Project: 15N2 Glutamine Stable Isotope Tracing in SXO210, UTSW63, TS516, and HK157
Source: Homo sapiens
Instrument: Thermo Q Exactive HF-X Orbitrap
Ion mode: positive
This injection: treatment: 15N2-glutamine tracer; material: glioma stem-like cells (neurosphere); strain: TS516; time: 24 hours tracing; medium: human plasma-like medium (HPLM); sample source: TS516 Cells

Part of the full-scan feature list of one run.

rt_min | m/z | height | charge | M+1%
5.74 | 170.087 | 7.0e4 | - | -
5.74 | 186.123 | 5.3e4 | - | -
5.74 | 365.032 | 4.9e4 | - | -
5.74 | 207.017 | 4.5e4 | - | -
5.74 | 282.838 | 4.3e4 | - | -
5.74 | 90.074 | 3.6e4 | - | -
5.74 | 114.892 | 3.3e4 | - | -
5.76 | 140.001 | 3.8e5 | - | -
5.76 | 75.055 | 3.5e5 | - | -
5.76 | 245.094 | 1.0e5 | - | -
5.76 | 170.132 | 7.7e4 | - | -
5.76 | 262.977 | 7.0e4 | - | -
5.76 | 267.076 | 3.8e4 | - | -
5.76 | 257.999 | 3.5e4 | - | -
5.76 | 115.094 | 2.4e4 | - | -
5.76 | 195.121 | 2.2e4 | - | -
5.78 | 269.099 | 4.3e4 | - | -
5.78 | 344.979 | 4.1e4 | - | -
5.78 | 372.828 | 3.8e4 | - | -
5.78 | 388.802 | 3.3e4 | - | -
5.80 | 168.945 | 6.1e4 | - | -
5.80 | 82.052 | 4.0e4 | - | -
5.80 | 170.134 | 3.9e4 | - | -
5.80 | 266.922 | 3.7e4 | - | -
5.80 | 234.917 | 3.4e4 | - | -
5.80 | 322.831 | 2.9e4 | - | -
5.82 | 96.927 | 6.4e4 | - | -
5.82 | 351.842 | 4.1e4 | - | -
5.82 | 170.088 | 4.1e4 | - | -
5.82 | 356.854 | 2.9e4 | - | -
5.84 | 164.091 | 3.3e4 | - | -
5.84 | 128.070 | 2.9e4 | - | -
5.84 | 176.029 | 2.5e4 | - | -
5.84 | 391.834 | 2.2e4 | - | -
5.84 | 310.200 | 2.1e4 | - | -
5.86 | 187.057 | 3.6e4 | - | -
5.88 | 138.027 | 2.2e4 | - | -
5.90 | 349.861 | 3.7e4 | - | -
5.90 | 330.855 | 3.7e4 | - | -
5.90 | 345.882 | 2.5e4 | - | -
5.90 | 253.923 | 2.5e4 | - | -
5.92 | 75.055 | 3.8e5 | - | -
5.92 | 224.891 | 9.4e4 | - | -
5.92 | 139.097 | 6.7e4 | - | -
5.92 | 192.944 | 6.6e4 | - | -
5.92 | 141.912 | 5.3e4 | - | -
5.92 | 184.002 | 4.9e4 | - | -
5.92 | 325.843 | 4.6e4 | - | -
5.92 | 378.871 | 4.4e4 | - | -
5.92 | 264.884 | 4.3e4 | - | -
5.92 | 277.921 | 3.7e4 | - | -
5.92 | 333.887 | 3.4e4 | - | -
5.92 | 148.993 | 3.3e4 | - | -
5.92 | 123.079 | 3.2e4 | - | -
5.92 | 232.936 | 2.9e4 | - | -
5.92 | 170.170 | 2.8e4 | - | -
5.92 | 415.832 | 2.8e4 | - | -
5.92 | 118.110 | 2.7e4 | - | -
5.92 | 150.026 | 2.4e4 | - | -
5.94 | 208.917 | 1.6e5 | - | -
5.94 | 293.894 | 1.1e5 | - | -
5.94 | 309.868 | 7.4e4 | - | -
5.94 | 248.910 | 6.1e4 | - | -
5.94 | 163.933 | 5.0e4 | - | -
5.94 | 205.943 | 4.4e4 | - | -
5.94 | 394.846 | 4.2e4 | - | -
5.94 | 125.939 | 3.7e4 | - | -
5.94 | 179.906 | 3.6e4 | - | -
5.94 | 370.848 | 3.5e4 | - | -
5.94 | 346.829 | 2.9e4 | - | -
5.94 | 319.053 | 2.8e4 | - | -
5.94 | 290.920 | 2.6e4 | - | -
5.94 | 420.004 | 2.2e4 | - | -
5.96 | 269.896 | 5.1e4 | - | -
5.96 | 314.881 | 4.0e4 | - | -
5.96 | 335.027 | 3.5e4 | - | -
5.96 | 168.025 | 3.4e4 | - | -
5.96 | 225.029 | 2.9e4 | - | -
5.96 | 266.876 | 2.5e4 | - | -
5.98 | 189.969 | 5.0e4 | - | -
5.98 | 335.868 | 3.8e4 | - | -
5.98 | 245.935 | 3.8e4 | - | -
5.98 | 285.870 | 3.7e4 | - | -
5.98 | 163.072 | 3.4e4 | - | -
5.98 | 367.816 | 2.4e4 | - | -
5.99 | 104.107 | 1.7e5 | - | -
5.99 | 247.003 | 1.3e5 | - | -
5.99 | 101.107 | 8.2e4 | - | -
5.99 | 116.107 | 2.4e4 | - | -
6.01 | 153.063 | 1.3e5 | - | -
6.03 | 120.966 | 1.7e5 | - | -
6.03 | 304.029 | 4.5e4 | - | -
6.03 | 267.071 | 4.1e4 | - | -
6.03 | 245.089 | 3.0e4 | - | -
6.03 | 370.058 | 2.9e4 | - | -
6.03 | 278.950 | 2.6e4 | - | -
6.03 | 178.035 | 2.5e4 | - | -
6.03 | 220.970 | 2.2e4 | - | -
6.05 | 113.047 | 6.0e4 | - | -
6.05 | 332.893 | 2.7e4 | - | -
6.05 | 356.854 | 2.4e4 | - | -
6.05 | 264.975 | 2.3e4 | - | -
6.07 | 290.883 | 5.2e4 | - | -
6.07 | 288.055 | 4.4e4 | - | -
6.07 | 170.059 | 3.8e4 | - | -
6.07 | 348.077 | 3.4e4 | - | -
6.07 | 175.035 | 3.0e4 | - | -
6.07 | 206.094 | 2.3e4 | - | -
6.07 | 164.066 | 2.3e4 | - | -
6.07 | 190.071 | 2.2e4 | - | -
6.09 | 265.034 | 2.6e5 | - | -
6.09 | 196.020 | 8.8e4 | - | -
6.09 | 211.994 | 6.4e4 | - | -
6.09 | 184.061 | 6.1e4 | - | -
6.09 | 283.045 | 2.8e4 | - | -
6.09 | 216.867 | 2.5e4 | - | -
6.11 | 146.059 | 1.6e5 | - | -
6.11 | 94.045 | 8.8e4 | - | -
6.11 | 153.053 | 8.2e4 | - | -
6.11 | 281.007 | 7.7e4 | - | -
6.11 | 132.080 | 5.3e4 | - | -
6.11 | 191.009 | 4.6e4 | - | -
6.11 | 331.063 | 3.9e4 | - | -
6.11 | 338.883 | 2.8e4 | - | -
6.11 | 241.153 | 2.4e4 | - | -
6.11 | 386.972 | 2.3e4 | - | -
6.13 | 144.080 | 1.3e5 | - | -
6.13 | 210.109 | 6.2e4 | - | -
6.13 | 287.016 | 4.3e4 | - | -
6.13 | 347.036 | 3.8e4 | - | -
6.13 | 216.992 | 3.3e4 | - | -
6.13 | 359.016 | 2.9e4 | - | -
6.13 | 130.065 | 2.9e4 | - | -
6.13 | 218.002 | 2.5e4 | - | -
6.13 | 309.068 | 2.5e4 | - | -
6.15 | 159.091 | 8.8e4 | - | -
6.15 | 277.013 | 5.2e4 | - | -
6.15 | 236.037 | 4.3e4 | - | -
6.15 | 217.005 | 4.1e4 | - | -
6.15 | 266.037 | 3.0e4 | - | -
6.15 | 292.986 | 2.8e4 | - | -
6.15 | 233.976 | 2.7e4 | - | -
6.15 | 370.998 | 2.5e4 | - | -
6.15 | 73.076 | 2.2e4 | - | -
6.17 | 150.976 | 1.3e5 | - | -
6.17 | 172.958 | 5.2e4 | - | -
6.17 | 195.011 | 5.1e4 | - | -
6.17 | 252.014 | 4.1e4 | - | -
6.17 | 166.950 | 3.8e4 | - | -
6.17 | 208.117 | 3.5e4 | - | -
6.17 | 156.984 | 3.3e4 | - | -
6.17 | 224.087 | 3.3e4 | - | -
6.17 | 307.024 | 3.1e4 | - | -
6.17 | 165.090 | 2.4e4 | - | -
6.17 | 107.085 | 2.2e4 | - | -
6.19 | 133.031 | 3.7e5 | - | -
6.19 | 114.055 | 1.6e5 | - | -
6.19 | 151.055 | 1.1e5 | - | -
6.19 | 194.022 | 8.5e4 | - | -
6.19 | 104.052 | 7.1e4 | - | -
6.19 | 209.995 | 4.9e4 | - | -
6.19 | 292.991 | 4.6e4 | - | -
6.19 | 308.964 | 2.8e4 | - | -
6.19 | 240.065 | 2.4e4 | - | -
6.19 | 109.101 | 2.3e4 | - | -
6.19 | 118.129 | 2.2e4 | - | -
6.21 | 102.055 | 4.4e4 | - | -
6.21 | 162.129 | 2.5e4 | - | -
6.21 | 95.044 | 2.5e4 | - | -
6.23 | 322.830 | 3.2e4 | - | -
6.25 | 100.112 | 3.0e5 | - | -
6.25 | 146.925 | 9.4e4 | - | -
6.25 | 290.882 | 6.8e4 | - | -
6.25 | 372.828 | 4.9e4 | - | -
6.25 | 384.915 | 2.8e4 | - | -
6.25 | 302.916 | 2.6e4 | - | -
6.25 | 200.042 | 2.2e4 | - | -
6.27 | 158.012 | 1.3e5 | - | -
6.27 | 282.838 | 6.0e4 | - | -
6.27 | 335.868 | 2.9e4 | - | -
6.27 | 286.995 | 2.4e4 | - | -
6.27 | 126.055 | 2.3e4 | - | -
6.27 | 346.977 | 2.2e4 | - | -
6.29 | 129.102 | 2.6e5 | - | -
6.29 | 118.099 | 6.2e4 | - | -
6.29 | 266.922 | 4.9e4 | - | -
6.29 | 118.125 | 4.1e4 | - | -
6.29 | 118.115 | 2.6e4 | - | -
6.29 | 118.130 | 2.2e4 | - | -
6.29 | 167.054 | 2.2e4 | - | -
6.31 | 176.875 | 1.6e5 | - | -
6.31 | 118.120 | 5.5e4 | - | -
6.31 | 74.060 | 5.5e4 | - | -
6.31 | 356.854 | 4.6e4 | - | -
6.31 | 282.896 | 4.5e4 | - | -
6.31 | 388.802 | 3.1e4 | - | -
6.31 | 244.931 | 2.9e4 | - | -
6.31 | 264.975 | 2.9e4 | - | -
6.31 | 268.863 | 2.6e4 | - | -
6.31 | 185.164 | 2.5e4 | - | -
6.31 | 320.872 | 2.4e4 | - | -
6.33 | 250.891 | 1.5e5 | - | -
6.33 | 200.893 | 1.5e5 | - | -
6.33 | 266.864 | 1.4e5 | - | -
6.33 | 186.995 | 7.8e4 | - | -
6.33 | 84.081 | 5.3e4 | - | -
6.33 | 316.079 | 4.4e4 | - | -
6.33 | 260.905 | 4.3e4 | - | -
6.33 | 274.909 | 4.0e4 | - | -
6.33 | 368.941 | 3.8e4 | - | -
6.33 | 309.126 | 3.0e4 | - | -
6.33 | 360.957 | 2.7e4 | - | -
6.33 | 242.961 | 2.7e4 | - | -
6.33 | 245.936 | 2.1e4 | - | -
6.33 | 220.970 | 2.1e4 | - | -
6.35 | 234.917 | 5.6e4 | - | -
6.35 | 294.928 | 3.1e4 | - | -
6.35 | 364.841 | 2.9e4 | - | -
6.35 | 308.849 | 2.2e4 | - | -
6.35 | 311.907 | 2.2e4 | - | -
6.37 | 353.115 | 1.3e5 | 1 | 17
6.37 | 329.005 | 9.0e4 | - | -
6.37 | 130.086 | 7.8e4 | - | -
6.37 | 344.979 | 6.4e4 | - | -
6.37 | 332.893 | 3.6e4 | - | -
6.37 | 375.097 | 3.1e4 | - | -
6.37 | 250.948 | 3.0e4 | - | -
6.38 | 247.003 | 1.7e5 | - | -
6.38 | 262.981 | 1.6e5 | - | -
6.38 | 184.919 | 1.5e5 | - | -
6.38 | 278.954 | 8.3e4 | - | -
6.38 | 306.857 | 6.3e4 | - | -
6.38 | 206.027 | 5.7e4 | - | -
6.38 | 348.867 | 4.8e4 | - | -
6.38 | 360.954 | 4.3e4 | - | -
6.38 | 318.947 | 4.1e4 | - | -
6.38 | 278.950 | 2.6e4 | - | -
6.38 | 138.938 | 2.5e4 | - | -
6.38 | 412.820 | 2.4e4 | - | -
6.38 | 226.987 | 2.3e4 | - | -
6.38 | 164.127 | 2.2e4 | - | -
6.38 | 428.795 | 2.1e4 | - | -
6.40 | 162.899 | 1.6e5 | - | -
6.42 | 194.117 | 3.0e5 | - | -
6.42 | 163.053 | 9.8e4 | - | -
6.42 | 84.911 | 2.5e4 | - | -
6.44 | 328.061 | 7.4e4 | - | -
6.46 | 116.078 | 2.1e5 | - | -
6.46 | 116.092 | 1.4e5 | - | -
6.46 | 162.013 | 1.3e5 | - | -
6.46 | 156.113 | 9.8e4 | - | -
6.46 | 382.043 | 6.2e4 | - | -
6.46 | 177.987 | 6.1e4 | - | -
6.46 | 371.120 | 5.2e4 | - | -
6.48 | 284.098 | 2.3e5 | - | -
6.48 | 136.940 | 2.2e5 | - | -
6.48 | 74.097 | 1.6e5 | - | -
6.48 | 224.844 | 1.5e5 | - | -
6.48 | 223.063 | 1.3e5 | - | -
6.48 | 323.050 | 1.0e5 | - | -
6.48 | 222.054 | 9.7e4 | - | -
6.48 | 277.046 | 6.5e4 | - | -
6.48 | 258.011 | 6.3e4 | - | -
6.48 | 262.110 | 5.0e4 | - | -
6.50 | 154.026 | 3.4e5 | - | -
6.50 | 161.031 | 2.6e5 | - | -
6.50 | 191.981 | 2.5e5 | - | -
6.50 | 269.017 | 2.4e5 | - | -
6.50 | 71.068 | 2.0e5 | - | -
6.50 | 70.066 | 1.6e5 | - | -
6.50 | 200.026 | 1.4e5 | - | -
6.50 | 214.038 | 1.4e5 | - | -
6.50 | 255.064 | 1.3e5 | - | -
6.50 | 239.087 | 1.2e5 | - | -
6.50 | 252.170 | 8.5e4 | - | -
6.50 | 187.126 | 6.3e4 | - | -
6.50 | 300.859 | 6.2e4 | - | -
6.50 | 419.016 | 6.0e4 | - | -
6.50 | 178.024 | 5.9e4 | - | -
6.50 | 96.927 | 5.5e4 | - | -
6.50 | 216.997 | 5.3e4 | - | -
6.50 | 231.974 | 5.2e4 | - | -
6.50 | 98.060 | 4.6e4 | - | -
6.50 | 333.995 | 4.0e4 | - | -
6.50 | 77.626 | 3.2e4 | - | -
6.50 | 113.070 | 3.2e4 | - | -
6.50 | 387.935 | 3.0e4 | - | -
6.52 | 73.078 | 3.4e5 | - | -
6.52 | 297.078 | 2.3e5 | - | -
6.52 | 198.086 | 2.2e5 | - | -
6.52 | 71.063 | 2.2e5 | - | -
6.52 | 216.000 | 1.7e5 | - | -
6.52 | 138.052 | 1.1e5 | - | -
6.52 | 162.050 | 1.0e5 | - | -
6.52 | 177.005 | 9.8e4 | - | -
6.52 | 313.052 | 9.7e4 | - | -
6.52 | 142.034 | 9.3e4 | - | -
6.52 | 198.060 | 9.1e4 | - | -
6.52 | 344.035 | 7.3e4 | - | -
6.52 | 298.075 | 6.9e4 | - | -
6.52 | 220.042 | 6.2e4 | - | -
6.52 | 95.085 | 5.8e4 | - | -
6.52 | 89.107 | 5.3e4 | - | -
6.52 | 115.743 | 5.1e4 | - | -
6.52 | 353.045 | 5.0e4 | - | -
6.52 | 260.985 | 4.3e4 | - | -
6.52 | 139.111 | 4.0e4 | - | -
6.52 | 103.086 | 3.8e4 | - | -
6.52 | 236.072 | 3.5e4 | - | -
6.52 | 236.016 | 3.2e4 | - | -
6.52 | 83.049 | 3.1e4 | - | -
6.52 | 318.018 | 3.1e4 | - | -
6.52 | 204.044 | 2.7e4 | - | -
6.54 | 94.929 | 3.5e5 | - | -
6.54 | 224.845 | 1.6e5 | - | -
6.54 | 113.107 | 1.1e5 | - | -
6.54 | 242.037 | 8.1e4 | - | -
6.54 | 157.097 | 8.1e4 | - | -
6.54 | 166.054 | 7.8e4 | - | -
6.54 | 210.079 | 6.4e4 | - | -
6.54 | 199.998 | 4.0e4 | - | -
6.54 | 110.071 | 3.5e4 | - | -
6.56 | 116.075 | 2.3e5 | - | -
6.56 | 188.175 | 1.0e5 | - | -
6.56 | 97.039 | 6.6e4 | - | -
6.56 | 270.147 | 5.4e4 | - | -
6.56 | 115.086 | 3.7e4 | - | -
6.58 | 241.153 | 1.0e5 | - | -
6.58 | 302.044 | 4.7e4 | - | -
6.60 | 100.075 | 5.3e4 | - | -
6.60 | 87.092 | 3.3e4 | - | -
6.60 | 224.127 | 2.5e4 | - | -
6.62 | 213.122 | 2.9e4 | - | -
6.62 | 204.086 | 2.8e4 | - | -
6.64 | 282.838 | 6.1e4 | - | -
6.64 | 188.091 | 4.5e4 | - | -
6.64 | 90.976 | 2.9e4 | - | -
6.64 | 274.909 | 2.9e4 | - | -
6.66 | 184.144 | 4.5e4 | - | -
6.66 | 89.034 | 3.4e4 | - | -
6.66 | 387.053 | 3.2e4 | - | -
6.68 | 315.016 | 2.2e5 | - | -
6.68 | 499.184 | 1.3e5 | - | -
6.68 | 543.148 | 8.8e4 | - | -
6.68 | 559.122 | 8.4e4 | - | -
6.68 | 323.061 | 8.3e4 | - | -
6.68 | 302.113 | 6.9e4 | - | -
6.68 | 339.035 | 6.5e4 | - | -
6.68 | 381.045 | 6.4e4 | - | -
6.68 | 477.203 | 5.5e4 | - | -
6.68 | 389.032 | 4.0e4 | - | -
6.68 | 537.141 | 3.8e4 | - | -
6.68 | 302.101 | 3.6e4 | - | -
6.68 | 131.117 | 3.4e4 | - | -
6.68 | 463.035 | 3.4e4 | - | -
6.68 | 357.001 | 3.0e4 | - | -
6.68 | 466.981 | 2.9e4 | - | -
6.68 | 365.059 | 2.8e4 | - | -
6.70 | 365.072 | 1.2e5 | - | -
6.70 | 521.166 | 1.0e5 | - | -
6.70 | 180.978 | 9.9e4 | - | -
6.70 | 359.054 | 8.3e4 | - | -
6.70 | 248.058 | 8.2e4 | - | -
6.70 | 321.024 | 7.9e4 | - | -
6.70 | 336.998 | 7.0e4 | - | -
6.70 | 384.020 | 6.4e4 | - | -
6.70 | 448.115 | 5.9e4 | - | -
6.70 | 368.046 | 5.8e4 | - | -
6.70 | 405.006 | 5.5e4 | - | -
6.70 | 465.143 | 5.2e4 | - | -
6.70 | 229.154 | 4.8e4 | - | -
6.70 | 228.231 | 4.6e4 | - | -
6.70 | 240.102 | 4.3e4 | - | -
6.70 | 381.035 | 4.2e4 | - | -
6.70 | 278.950 | 4.0e4 | - | -
6.70 | 420.980 | 3.8e4 | - | -
6.70 | 317.015 | 3.4e4 | - | -
6.70 | 403.027 | 3.4e4 | - | -
6.70 | 447.061 | 2.2e4 | - | -
6.72 | 167.048 | 2.7e5 | - | -
6.72 | 158.012 | 1.6e5 | - | -
6.72 | 124.024 | 1.2e5 | - | -
6.72 | 318.078 | 5.8e4 | - | -
6.72 | 426.988 | 4.7e4 | - | -
6.72 | 74.060 | 4.3e4 | - | -
6.72 | 442.962 | 3.7e4 | - | -
6.72 | 341.027 | 3.6e4 | - | -
6.72 | 375.028 | 3.5e4 | - | -
6.72 | 122.096 | 3.3e4 | - | -
6.72 | 200.042 | 2.3e4 | - | -
6.72 | 90.074 | 2.3e4 | - | -
6.72 | 494.155 | 2.2e4 | - | -
6.72 | 193.001 | 2.1e4 | - | -
6.73 | 74.097 | 1.5e5 | - | -
6.73 | 131.129 | 6.1e4 | - | -
6.73 | 318.946 | 4.4e4 | - | -
6.73 | 146.164 | 3.4e4 | - | -
6.73 | 294.928 | 3.4e4 | - | -
6.73 | 286.995 | 2.5e4 | - | -
6.73 | 165.090 | 2.3e4 | - | -
